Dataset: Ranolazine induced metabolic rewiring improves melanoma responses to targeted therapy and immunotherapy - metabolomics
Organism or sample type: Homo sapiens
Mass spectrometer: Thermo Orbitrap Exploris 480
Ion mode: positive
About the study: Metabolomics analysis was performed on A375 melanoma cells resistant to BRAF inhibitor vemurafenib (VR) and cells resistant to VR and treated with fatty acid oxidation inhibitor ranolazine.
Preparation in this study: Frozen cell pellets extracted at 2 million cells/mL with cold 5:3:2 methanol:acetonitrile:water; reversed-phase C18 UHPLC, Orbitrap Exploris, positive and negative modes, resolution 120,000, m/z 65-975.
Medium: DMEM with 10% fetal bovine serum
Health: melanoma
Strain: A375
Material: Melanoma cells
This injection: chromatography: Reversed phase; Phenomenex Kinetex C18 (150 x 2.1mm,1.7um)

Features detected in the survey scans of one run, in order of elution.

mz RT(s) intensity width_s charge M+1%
235.133 116 5.6e4 1 - -
413.266 116 2.1e5 7 - -
359.327 116 1.7e5 1 - -
142.123 116 1.4e5 4 - -
279.156 116 1.3e5 3 - -
331.248 116 1.0e5 2 - -
313.237 116 1.0e5 2 - -
302.269 116 9.9e4 1 - -
332.171 116 8.4e4 2 - -
246.170 116 8.3e4 2 - -
139.112 116 5.9e4 26 - -
404.229 116 4.9e4 1 - -
423.199 116 4.7e4 4 - -
467.225 116 4.7e4 3 - -
255.196 116 4.4e4 2 - -
109.101 117 8.4e5 2 1 7
127.112 117 4.8e5 2 - -
107.070 117 3.8e5 2 - -
230.175 117 3.5e5 1 - -
212.165 117 3.5e5 2 - -
89.060 117 1.8e5 2 - -
252.157 117 1.6e5 1 - -
179.064 117 6.4e4 3 - -
180.159 117 6.4e4 1 - -
101.096 117 6.3e4 1 - -
453.246 117 5.1e4 2 - -
207.099 117 5.0e4 3 - -
262.165 117 4.6e4 2 - -
99.014 117 1.7e5 2 - -
257.136 117 1.4e5 2 - -
334.295 117 1.4e5 1 - -
177.127 117 8.8e4 2 - -
439.230 117 6.1e4 6 - -
243.195 117 4.0e4 2 - -
327.217 117 4.6e5 2 1 23
90.008 117 2.2e5 2 - -
283.151 117 1.7e5 1 - -
371.240 117 1.3e5 2 - -
544.340 117 6.3e4 3 - -
249.110 117 6.1e4 1 - -
453.210 117 5.0e4 4 - -
302.196 117 4.8e4 5 - -
251.162 117 4.6e5 1 - -
211.169 117 4.3e5 2 - -
349.259 117 2.0e5 2 - -
381.188 117 1.4e5 3 - -
329.194 117 1.4e5 1 - -
193.159 117 1.3e5 2 - -
131.974 117 1.1e5 12 - -
237.149 117 1.0e5 4 - -
376.233 117 9.8e4 3 - -
243.159 117 9.8e4 4 - -
179.107 117 9.2e4 11 - -
401.217 117 7.4e4 1 - -
242.175 117 6.6e4 1 - -
155.993 117 6.3e4 5 - -
307.152 117 6.0e4 5 - -
165.127 117 5.4e4 2 - -
233.078 118 3.2e5 2 - -
174.953 118 8.4e4 10 - -
441.210 118 6.8e4 3 - -
369.189 118 6.2e4 9 - -
414.270 118 6.1e4 4 - -
141.995 118 4.7e4 2 - -
153.127 118 9.5e4 2 - -
207.138 118 5.1e4 9 - -
183.078 118 8.1e5 2 - -
216.196 118 2.7e5 2 - -
687.216 118 1.6e5 3 1 41
452.314 118 1.4e5 5 - -
268.063 118 9.8e4 1 - -
619.361 118 8.2e4 7 - -
201.149 118 6.8e4 5 - -
341.196 118 6.4e4 4 - -
353.194 118 5.9e4 2 - -
108.023 118 5.6e4 5 - -
301.285 119 6.4e5 2 1 20
129.127 119 1.7e5 2 - -
227.410 119 1.5e5 3 - -
335.106 119 1.3e5 1 - -
183.138 119 1.2e5 4 - -
408.324 119 1.1e5 6 - -
438.298 119 1.0e5 4 - -
342.278 119 1.0e5 4 - -
371.316 119 9.0e4 4 - -
155.993 119 5.5e4 1 - -
717.591 119 4.8e4 2 - -
329.280 119 8.5e5 1 1 15
450.212 119 8.4e5 2 1 29
290.269 119 7.1e5 2 1 11
316.285 119 5.7e5 2 1 20
433.186 119 4.3e5 2 1 27
200.165 119 4.0e5 2 - -
480.345 119 2.8e5 6 - -
90.008 119 2.6e5 2 - -
318.191 119 1.8e5 2 - -
415.233 119 1.6e5 2 - -
239.113 119 1.5e5 1 - -
471.142 119 1.5e5 1 - -
318.300 119 1.4e5 1 - -
